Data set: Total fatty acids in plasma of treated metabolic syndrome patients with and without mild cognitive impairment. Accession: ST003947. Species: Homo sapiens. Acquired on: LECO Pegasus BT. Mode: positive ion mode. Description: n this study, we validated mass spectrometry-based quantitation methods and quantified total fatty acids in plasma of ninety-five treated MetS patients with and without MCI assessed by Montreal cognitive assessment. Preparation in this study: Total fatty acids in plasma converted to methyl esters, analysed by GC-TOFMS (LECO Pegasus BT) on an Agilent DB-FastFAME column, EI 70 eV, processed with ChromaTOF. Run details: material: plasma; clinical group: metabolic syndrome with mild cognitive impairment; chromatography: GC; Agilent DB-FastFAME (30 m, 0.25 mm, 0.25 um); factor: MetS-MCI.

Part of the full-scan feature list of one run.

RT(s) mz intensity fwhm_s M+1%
625 55.054 1.9e4 145 -
819 83.085 9.7e3 29 -
1135 79.054 6.4e3 32 -
1279 74.016 3.1e2 128 -
